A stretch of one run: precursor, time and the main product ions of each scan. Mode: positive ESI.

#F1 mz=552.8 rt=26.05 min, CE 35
mass/charge,Relative intensity
542.1,1.00
538.5,0.31
533.4,0.69
530.2,0.57
520.1,0.55
504.3,0.27
457.0,0.65
425.8,0.29
407.4,0.26
325.2,0.31

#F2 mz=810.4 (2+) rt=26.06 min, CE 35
mass/charge,Relative intensity
1165.6,0.10
1164.5,0.17
1065.5,0.10
788.1,0.19
737.5,0.09
736.6,1.00
723.1,0.07
722.4,0.07
680.1,0.48
665.9,0.08

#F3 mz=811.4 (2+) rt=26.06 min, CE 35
mass/charge,Relative intensity
1165.6,0.16
793.9,0.11
789.1,0.10
788.3,0.22
737.5,0.33
736.7,1.00
722.8,0.14
681.1,0.15
680.2,0.55
666.5,0.14

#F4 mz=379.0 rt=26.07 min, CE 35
mass/charge,Relative intensity
311.0,1.00
310.0,0.29

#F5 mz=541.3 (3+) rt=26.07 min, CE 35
mass/charge,Relative intensity
737.4,0.08
736.8,1.00
680.1,0.05
509.9,0.08
491.7,0.11

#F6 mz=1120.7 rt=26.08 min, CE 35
mass/charge,Relative intensity
1088.0,0.61
1033.3,1.00
1007.6,0.37
994.6,0.32
989.8,0.65
973.2,0.33
890.1,0.26
801.3,0.35
738.6,0.32
410.6,0.24

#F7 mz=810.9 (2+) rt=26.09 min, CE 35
mass/charge,Relative intensity
1221.5,0.08
1165.6,0.08
1164.5,0.15
793.3,0.08
788.5,0.09
787.8,0.09
736.6,1.00
722.6,0.10
680.1,0.45
666.1,0.13

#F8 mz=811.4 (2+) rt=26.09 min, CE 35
mass/charge,Relative intensity
1165.6,0.14
1164.7,0.16
793.7,0.08
788.6,0.13
737.1,1.00
736.3,0.31
722.8,0.10
681.0,0.16
680.2,0.48
666.6,0.13

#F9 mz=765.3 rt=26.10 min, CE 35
mass/charge,Relative intensity
747.3,0.10
733.2,1.00
729.3,0.15
715.2,0.18
705.2,0.10
689.2,0.09
608.1,0.63
594.0,0.08
576.2,0.41
550.2,0.20

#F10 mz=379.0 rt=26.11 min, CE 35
mass/charge,Relative intensity
311.0,1.00
310.0,0.32

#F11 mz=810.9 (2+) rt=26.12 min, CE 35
mass/charge,Relative intensity
1165.5,0.08
1164.6,0.16
1065.4,0.07
793.2,0.06
788.1,0.21
737.5,0.10
736.6,1.00
722.7,0.12
680.1,0.41
665.9,0.10

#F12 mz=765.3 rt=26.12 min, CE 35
mass/charge,Relative intensity
747.2,0.13
733.3,1.00
729.2,0.14
715.2,0.17
705.2,0.12
689.2,0.07
608.1,0.61
594.1,0.07
576.3,0.37
550.2,0.18

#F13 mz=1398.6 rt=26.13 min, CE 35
mass/charge,Relative intensity
810.8,1.00

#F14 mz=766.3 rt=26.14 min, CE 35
mass/charge,Relative intensity
748.2,0.11
734.2,1.00
730.2,0.13
716.4,0.14
706.3,0.09
609.2,0.43
608.4,0.17
577.2,0.29
576.2,0.08
551.3,0.16

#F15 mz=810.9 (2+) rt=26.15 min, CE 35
mass/charge,Relative intensity
1165.6,0.09
1164.6,0.16
1065.5,0.08
788.1,0.16
737.4,0.11
736.6,1.00
723.1,0.08
680.5,0.24
679.8,0.30
666.1,0.12

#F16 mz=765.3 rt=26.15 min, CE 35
mass/charge,Relative intensity
747.2,0.12
733.2,1.00
729.2,0.12
715.2,0.17
705.2,0.10
697.3,0.08
689.3,0.07
608.2,0.60
576.2,0.39
550.4,0.21

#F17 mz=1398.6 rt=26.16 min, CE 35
mass/charge,Relative intensity
1039.7,1.00

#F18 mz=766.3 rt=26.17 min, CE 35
mass/charge,Relative intensity
748.1,0.10
734.3,1.00
730.1,0.14
716.3,0.16
706.2,0.11
609.3,0.46
608.3,0.18
577.2,0.33
576.2,0.09
551.3,0.16

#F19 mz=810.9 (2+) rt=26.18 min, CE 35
mass/charge,Relative intensity
1165.6,0.11
1164.5,0.16
793.1,0.07
788.6,0.10
787.9,0.10
737.5,0.09
736.6,1.00
722.6,0.15
680.1,0.47
666.1,0.12

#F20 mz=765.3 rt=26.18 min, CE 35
mass/charge,Relative intensity
747.2,0.13
733.2,1.00
729.2,0.14
715.2,0.15
705.2,0.12
697.2,0.09
689.2,0.07
608.2,0.64
576.2,0.41
550.2,0.20

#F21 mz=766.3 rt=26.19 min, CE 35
mass/charge,Relative intensity
748.1,0.11
734.2,1.00
730.3,0.13
716.1,0.17
706.2,0.13
609.2,0.51
608.2,0.14
577.2,0.30
576.3,0.12
551.3,0.14

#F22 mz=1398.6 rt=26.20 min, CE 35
mass/charge,Relative intensity
840.3,1.00
436.3,0.27

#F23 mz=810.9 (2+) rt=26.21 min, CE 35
mass/charge,Relative intensity
1165.5,0.09
1164.6,0.14
1065.5,0.08
793.3,0.10
788.1,0.20
737.4,0.08
736.6,1.00
722.6,0.17
680.1,0.43
666.1,0.14

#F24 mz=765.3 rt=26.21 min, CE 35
mass/charge,Relative intensity
747.1,0.14
733.2,1.00
729.2,0.13
715.2,0.19
705.3,0.10
697.3,0.08
608.1,0.66
594.0,0.08
576.2,0.40
550.3,0.22

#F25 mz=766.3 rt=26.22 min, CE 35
mass/charge,Relative intensity
748.2,0.12
734.2,1.00
730.1,0.14
716.3,0.16
706.2,0.10
698.2,0.09
609.3,0.46
608.4,0.17
577.3,0.29
551.3,0.14

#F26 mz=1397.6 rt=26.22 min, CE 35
mass/charge,Relative intensity
1182.8,1.00
636.9,0.83

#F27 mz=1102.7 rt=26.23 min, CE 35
mass/charge,Relative intensity
1084.6,0.39
1083.7,0.15
1044.5,0.17
892.4,0.13
666.3,1.00
665.2,0.86
648.3,0.29
647.2,0.39
486.3,0.20
485.3,0.21

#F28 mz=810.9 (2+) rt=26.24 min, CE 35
mass/charge,Relative intensity
1165.5,0.09
1164.5,0.16
1065.5,0.08
788.1,0.16
737.5,0.09
736.6,1.00
722.7,0.11
680.5,0.21
679.9,0.25
666.1,0.12

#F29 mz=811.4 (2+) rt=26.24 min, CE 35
mass/charge,Relative intensity
1165.6,0.12
1164.5,0.17
801.9,0.07
788.6,0.18
737.6,0.19
736.7,1.00
723.1,0.10
680.5,0.36
679.8,0.23
666.1,0.12

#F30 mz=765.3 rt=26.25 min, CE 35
mass/charge,Relative intensity
747.2,0.14
733.2,1.00
729.2,0.12
715.2,0.18
705.3,0.10
697.3,0.08
689.2,0.10
608.2,0.59
576.2,0.41
550.2,0.18

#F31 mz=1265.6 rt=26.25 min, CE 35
mass/charge,Relative intensity
1211.5,1.00

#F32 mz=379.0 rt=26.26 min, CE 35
mass/charge,Relative intensity
311.0,1.00
310.0,0.29

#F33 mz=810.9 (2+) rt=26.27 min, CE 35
mass/charge,Relative intensity
1165.6,0.16
1164.6,0.33
793.5,0.13
788.7,0.18
787.9,0.15
737.0,0.97
736.3,1.00
722.8,0.19
680.5,0.39
679.9,0.58

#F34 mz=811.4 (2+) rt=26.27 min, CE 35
mass/charge,Relative intensity
1165.6,0.15
1164.5,0.16
801.8,0.08
788.6,0.16
737.5,0.20
736.7,1.00
723.1,0.12
680.5,0.35
679.8,0.20
666.2,0.14

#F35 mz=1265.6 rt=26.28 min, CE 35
mass/charge,Relative intensity
825.6,0.90
526.4,1.00

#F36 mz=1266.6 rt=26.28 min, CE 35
mass/charge,Relative intensity
832.3,1.00

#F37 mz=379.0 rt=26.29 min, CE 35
mass/charge,Relative intensity
311.0,1.00
310.0,0.29

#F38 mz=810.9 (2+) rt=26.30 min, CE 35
mass/charge,Relative intensity
1221.6,0.05
1165.5,0.08
1164.5,0.14
1065.5,0.07
788.1,0.15
737.6,0.06
736.6,1.00
722.7,0.13
680.1,0.44
666.1,0.13

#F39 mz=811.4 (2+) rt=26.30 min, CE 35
mass/charge,Relative intensity
1165.6,0.14
1164.6,0.12
793.5,0.10
788.2,0.17
737.5,0.23
736.7,1.00
722.8,0.12
681.1,0.11
680.2,0.54
666.7,0.12

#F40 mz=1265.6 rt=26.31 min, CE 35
mass/charge,Relative intensity
1229.7,0.79
810.9,1.00

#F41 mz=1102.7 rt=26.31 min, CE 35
mass/charge,Relative intensity
1084.6,0.36
1083.8,0.23
1044.5,0.14
1043.8,0.14
666.4,0.96
665.3,1.00
648.4,0.33
647.3,0.34
486.3,0.25
485.3,0.25

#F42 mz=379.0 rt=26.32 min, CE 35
mass/charge,Relative intensity
311.0,1.00
310.0,0.33

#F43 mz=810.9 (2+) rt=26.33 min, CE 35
mass/charge,Relative intensity
1221.5,0.12
1165.6,0.17
1164.5,0.31
793.1,0.11
788.2,0.31
737.0,0.87
736.3,1.00
722.7,0.23
680.0,0.80
666.0,0.25

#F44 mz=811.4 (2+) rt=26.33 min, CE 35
mass/charge,Relative intensity
1165.7,0.14
1164.6,0.13
801.8,0.10
788.5,0.20
737.1,1.00
736.3,0.48
722.7,0.17
681.0,0.16
680.1,0.58
666.2,0.17

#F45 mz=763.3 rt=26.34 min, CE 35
mass/charge,Relative intensity
745.2,1.00
713.3,0.18

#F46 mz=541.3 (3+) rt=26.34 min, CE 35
mass/charge,Relative intensity
736.8,1.00
525.9,0.06
509.8,0.11
498.1,0.04
491.6,0.16

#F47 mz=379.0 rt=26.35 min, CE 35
mass/charge,Relative intensity
311.1,1.00
310.1,0.34

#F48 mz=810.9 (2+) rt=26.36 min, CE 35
mass/charge,Relative intensity
1221.6,0.15
1165.6,0.16
1164.6,0.30
793.4,0.19
788.2,0.31
737.0,0.84
736.3,1.00
722.6,0.22
680.1,0.85
665.9,0.12

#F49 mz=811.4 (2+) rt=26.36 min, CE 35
mass/charge,Relative intensity
1165.6,0.18
1164.6,0.14
793.7,0.11
788.3,0.19
737.5,0.33
736.7,1.00
723.1,0.12
681.1,0.11
680.2,0.55
666.2,0.11

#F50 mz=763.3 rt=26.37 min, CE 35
mass/charge,Relative intensity
745.2,1.00
733.5,0.05
731.1,0.05
713.3,0.16

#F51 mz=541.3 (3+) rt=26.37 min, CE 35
mass/charge,Relative intensity
737.5,0.11
736.8,1.00
525.9,0.05
509.8,0.12
498.2,0.05
491.5,0.14

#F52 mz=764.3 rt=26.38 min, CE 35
mass/charge,Relative intensity
749.0,0.10
746.9,0.06
746.1,1.00
732.2,0.08
728.3,0.05
714.3,0.20
688.4,0.05
643.2,0.06
611.5,0.06
572.3,0.05

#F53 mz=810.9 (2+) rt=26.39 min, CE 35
mass/charge,Relative intensity
1165.6,0.10
1164.6,0.17
793.3,0.08
788.1,0.19
737.5,0.09
736.6,1.00
723.1,0.08
680.5,0.29
679.8,0.26
666.0,0.11

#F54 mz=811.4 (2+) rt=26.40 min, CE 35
mass/charge,Relative intensity
1165.5,0.17
1164.5,0.09
793.7,0.08
789.1,0.08
788.3,0.22
737.5,0.31
736.8,1.00
723.2,0.11
680.4,0.55
666.2,0.11

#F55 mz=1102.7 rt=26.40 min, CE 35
mass/charge,Relative intensity
1084.7,0.28
1083.9,0.18
1044.5,0.22
892.4,0.11
666.3,0.79
665.3,1.00
648.4,0.27
647.3,0.31
486.3,0.18
485.4,0.27

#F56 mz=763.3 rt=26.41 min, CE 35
mass/charge,Relative intensity
745.1,1.00
731.1,0.08
713.1,0.21

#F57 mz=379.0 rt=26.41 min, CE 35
mass/charge,Relative intensity
311.0,1.00
310.0,0.28

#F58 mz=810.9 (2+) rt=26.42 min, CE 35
mass/charge,Relative intensity
1165.4,0.09
1164.5,0.18
793.2,0.11
788.5,0.11
787.8,0.12
736.6,1.00
722.6,0.15
680.5,0.29
679.8,0.30
666.1,0.10

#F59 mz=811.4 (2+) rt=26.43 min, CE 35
mass/charge,Relative intensity
1165.6,0.16
1164.6,0.10
793.8,0.09
788.3,0.17
737.5,0.21
736.7,1.00
722.8,0.10
680.6,0.33
679.9,0.24
666.2,0.14

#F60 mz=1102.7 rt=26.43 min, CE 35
mass/charge,Relative intensity
1084.6,0.59
1083.6,0.12
1044.5,0.28
666.3,0.98
665.3,1.00
648.4,0.29
647.3,0.28
607.4,0.15
486.2,0.28
485.3,0.26

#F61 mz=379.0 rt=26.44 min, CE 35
mass/charge,Relative intensity
311.0,1.00
310.0,0.32

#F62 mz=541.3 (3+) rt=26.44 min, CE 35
mass/charge,Relative intensity
736.9,1.00
680.4,0.05
509.9,0.09
491.6,0.12

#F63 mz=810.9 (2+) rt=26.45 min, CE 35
mass/charge,Relative intensity
1165.6,0.18
1164.5,0.29
1065.5,0.11
793.2,0.15
788.1,0.30
737.0,0.81
736.3,1.00
722.6,0.22
680.1,0.90
666.1,0.22

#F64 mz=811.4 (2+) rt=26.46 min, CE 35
mass/charge,Relative intensity
1222.6,0.07
1165.6,0.17
1164.6,0.09
788.4,0.20
737.6,0.23
736.8,1.00
722.9,0.14
681.0,0.13
680.2,0.47
666.2,0.13

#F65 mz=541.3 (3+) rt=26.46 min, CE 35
mass/charge,Relative intensity
736.9,1.00
680.3,0.06
525.9,0.05
509.8,0.08
491.6,0.11

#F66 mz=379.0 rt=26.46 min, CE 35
mass/charge,Relative intensity
311.0,1.00
310.0,0.33

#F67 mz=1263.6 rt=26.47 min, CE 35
mass/charge,Relative intensity
667.3,0.49
666.0,0.53
365.3,1.00

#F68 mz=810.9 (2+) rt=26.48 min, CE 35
mass/charge,Relative intensity
1165.6,0.15
1164.5,0.27
1065.5,0.16
793.1,0.18
788.2,0.32
737.0,1.00
736.3,0.95
722.7,0.20
680.1,0.86
665.9,0.15

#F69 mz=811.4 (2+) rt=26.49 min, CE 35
mass/charge,Relative intensity
1165.6,0.16
1164.6,0.12
793.7,0.10
788.3,0.16
737.0,1.00
736.3,0.25
722.8,0.14
680.9,0.12
680.2,0.48
666.6,0.12

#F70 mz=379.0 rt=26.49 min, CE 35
mass/charge,Relative intensity
311.0,1.00
310.0,0.32

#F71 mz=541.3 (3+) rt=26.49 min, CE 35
mass/charge,Relative intensity
737.4,0.18
736.8,1.00
583.2,0.04
526.1,0.05
525.5,0.05
509.9,0.09
491.7,0.17

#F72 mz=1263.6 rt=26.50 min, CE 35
mass/charge,Relative intensity
1218.5,1.00

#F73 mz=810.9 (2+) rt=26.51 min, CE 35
mass/charge,Relative intensity
1165.5,0.09
1164.5,0.18
793.3,0.08
788.2,0.19
737.4,0.11
736.6,1.00
722.6,0.15
680.5,0.29
679.8,0.28
666.1,0.15

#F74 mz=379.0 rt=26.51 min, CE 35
mass/charge,Relative intensity
311.0,1.00
310.0,0.30

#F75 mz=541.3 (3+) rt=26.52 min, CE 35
mass/charge,Relative intensity
737.5,0.12
736.8,1.00
509.8,0.08
491.5,0.13

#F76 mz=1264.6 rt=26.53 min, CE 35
mass/charge,Relative intensity
1097.4,0.55
930.6,1.00
898.7,0.87
781.9,0.51

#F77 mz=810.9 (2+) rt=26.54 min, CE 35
mass/charge,Relative intensity
1165.6,0.09
1164.5,0.18
793.3,0.07
788.6,0.13
787.9,0.11
737.5,0.10
736.6,1.00
722.4,0.11
680.1,0.54
666.1,0.13

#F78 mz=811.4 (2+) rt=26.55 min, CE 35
mass/charge,Relative intensity
1165.5,0.17
1164.5,0.19
788.7,0.23
787.9,0.13
737.0,1.00
736.4,0.71
722.7,0.13
680.9,0.17
680.1,0.70
666.5,0.16

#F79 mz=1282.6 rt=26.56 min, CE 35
mass/charge,Relative intensity
1265.5,0.94
648.5,1.00

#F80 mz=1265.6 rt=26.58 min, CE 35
mass/charge,Relative intensity
1018.3,1.00

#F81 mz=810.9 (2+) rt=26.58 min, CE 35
mass/charge,Relative intensity
1165.6,0.09
1164.6,0.16
1065.5,0.08
793.2,0.09
788.2,0.19
736.6,1.00
722.6,0.12
680.5,0.33
679.8,0.22
665.9,0.09

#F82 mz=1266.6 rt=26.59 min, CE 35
mass/charge,Relative intensity
1227.7,1.00
1166.5,0.54
411.3,0.19

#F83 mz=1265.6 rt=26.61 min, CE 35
mass/charge,Relative intensity
1203.6,1.00

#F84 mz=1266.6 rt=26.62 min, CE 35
mass/charge,Relative intensity
957.6,1.00

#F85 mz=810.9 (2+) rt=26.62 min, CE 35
mass/charge,Relative intensity
1165.5,0.09
1164.5,0.17
1065.5,0.07
793.3,0.09
788.1,0.17
737.5,0.10
736.6,1.00
722.6,0.12
680.1,0.42
666.5,0.07

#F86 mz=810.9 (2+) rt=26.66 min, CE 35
mass/charge,Relative intensity
1221.5,0.08
1165.6,0.09
1164.6,0.17
1065.5,0.08
788.1,0.21
737.5,0.12
736.6,1.00
723.1,0.08
680.1,0.46
666.1,0.12

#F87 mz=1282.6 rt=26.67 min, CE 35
mass/charge,Relative intensity
1169.1,1.00
859.3,0.46

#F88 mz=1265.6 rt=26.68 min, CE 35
mass/charge,Relative intensity
1127.7,1.00

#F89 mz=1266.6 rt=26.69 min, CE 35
mass/charge,Relative intensity
1213.4,1.00
1090.3,0.87

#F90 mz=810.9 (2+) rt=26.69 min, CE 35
mass/charge,Relative intensity
1165.6,0.08
1164.5,0.21
1065.5,0.08
793.2,0.08
788.1,0.20
737.5,0.08
736.6,1.00
723.0,0.09
722.4,0.09
680.1,0.60

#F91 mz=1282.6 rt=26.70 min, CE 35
mass/charge,Relative intensity
1237.4,1.00
1016.1,0.09

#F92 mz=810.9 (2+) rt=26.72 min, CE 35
mass/charge,Relative intensity
1165.6,0.19
1164.5,0.26
793.3,0.16
788.1,0.41
737.1,0.95
736.4,1.00
722.5,0.21
680.5,0.48
679.8,0.48
666.1,0.18

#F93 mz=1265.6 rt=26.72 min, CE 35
mass/charge,Relative intensity
1207.5,1.00
1084.2,0.75

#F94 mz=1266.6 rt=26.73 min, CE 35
mass/charge,Relative intensity
1247.9,0.47
875.4,1.00

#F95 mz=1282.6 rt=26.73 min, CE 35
mass/charge,Relative intensity
1222.1,1.00
1120.6,0.68
952.3,0.50

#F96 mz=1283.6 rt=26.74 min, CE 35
mass/charge,Relative intensity
1109.9,1.00
579.7,0.42

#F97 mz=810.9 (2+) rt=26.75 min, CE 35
mass/charge,Relative intensity
1221.6,0.10
1165.6,0.15
1164.6,0.30
1065.5,0.11
788.1,0.25
737.0,0.82
736.3,1.00
722.7,0.17
680.0,0.87
666.1,0.24

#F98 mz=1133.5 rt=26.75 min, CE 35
mass/charge,Relative intensity
697.1,0.75
482.3,1.00

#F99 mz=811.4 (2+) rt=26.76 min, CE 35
mass/charge,Relative intensity
1165.5,0.16
1164.5,0.14
789.0,0.09
788.2,0.21
737.5,0.32
736.7,1.00
722.8,0.11
680.9,0.17
680.1,0.44
666.4,0.09

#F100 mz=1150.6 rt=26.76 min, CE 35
mass/charge,Relative intensity
1111.1,1.00

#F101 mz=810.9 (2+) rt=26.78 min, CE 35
mass/charge,Relative intensity
1165.6,0.10
1164.5,0.20
793.6,0.11
788.6,0.12
787.8,0.13
737.5,0.10
736.6,1.00
680.5,0.28
679.9,0.31
666.1,0.13

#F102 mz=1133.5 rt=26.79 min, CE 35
mass/charge,Relative intensity
804.4,1.00
485.5,0.48

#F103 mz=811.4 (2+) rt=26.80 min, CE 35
mass/charge,Relative intensity
1165.6,0.15
1164.6,0.14
793.6,0.09
788.2,0.23
737.0,1.00
736.4,0.45
722.6,0.10
681.1,0.10
680.2,0.52
666.2,0.12

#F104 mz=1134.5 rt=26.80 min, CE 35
mass/charge,Relative intensity
882.0,1.00

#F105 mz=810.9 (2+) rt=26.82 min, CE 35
mass/charge,Relative intensity
1221.5,0.07
1165.5,0.09
1164.6,0.22
1065.6,0.08
788.1,0.21
737.4,0.14
736.6,1.00
727.7,0.08
680.0,0.51
666.3,0.14

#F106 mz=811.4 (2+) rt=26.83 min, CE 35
mass/charge,Relative intensity
1165.6,0.15
1164.5,0.19
801.9,0.10
788.2,0.23
737.0,1.00
736.3,0.39
723.0,0.14
681.0,0.14
680.1,0.56
666.2,0.14

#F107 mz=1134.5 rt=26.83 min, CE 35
mass/charge,Relative intensity
826.2,1.00

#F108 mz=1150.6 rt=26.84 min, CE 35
mass/charge,Relative intensity
1088.3,1.00
1002.8,0.47

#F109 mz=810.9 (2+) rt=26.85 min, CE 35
mass/charge,Relative intensity
1165.6,0.14
1164.6,0.24
1065.6,0.10
793.5,0.15
788.1,0.29
737.0,0.65
736.4,1.00
723.1,0.10
722.4,0.12
680.1,0.64

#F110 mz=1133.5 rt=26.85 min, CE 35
mass/charge,Relative intensity
609.4,1.00

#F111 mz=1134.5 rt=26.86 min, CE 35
mass/charge,Relative intensity
1090.6,1.00

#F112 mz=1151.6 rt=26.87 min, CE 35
mass/charge,Relative intensity
1093.4,0.41
1024.8,0.54
957.5,1.00

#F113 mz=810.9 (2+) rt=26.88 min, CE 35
mass/charge,Relative intensity
1165.5,0.15
1164.5,0.30
1065.5,0.12
788.1,0.38
737.0,0.94
736.3,1.00
722.6,0.17
680.9,0.11
680.1,0.78
666.0,0.23

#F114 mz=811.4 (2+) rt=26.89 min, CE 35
mass/charge,Relative intensity
1166.5,0.07
1165.6,0.17
1164.6,0.09
788.3,0.13
737.5,0.28
736.8,1.00
723.2,0.12
681.1,0.10
680.2,0.46
666.5,0.10

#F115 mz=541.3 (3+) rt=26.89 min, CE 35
mass/charge,Relative intensity
737.5,0.09
736.8,1.00
680.4,0.06
525.9,0.05
509.9,0.09
491.5,0.14

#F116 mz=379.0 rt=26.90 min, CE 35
mass/charge,Relative intensity
311.0,1.00
310.0,0.31

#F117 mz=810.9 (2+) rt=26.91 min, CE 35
mass/charge,Relative intensity
1165.5,0.08
1164.6,0.15
1065.4,0.07
793.3,0.11
788.7,0.09
787.9,0.15
737.6,0.08
736.6,1.00
680.1,0.48
666.1,0.14

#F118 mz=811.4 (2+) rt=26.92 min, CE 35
mass/charge,Relative intensity
1165.5,0.18
1164.6,0.17
801.8,0.10
788.2,0.27
737.1,1.00
736.3,0.65
722.7,0.16
681.0,0.12
680.1,0.70
666.2,0.15

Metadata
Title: Comparison of leaf metabolites among spinach varieties 2
Repository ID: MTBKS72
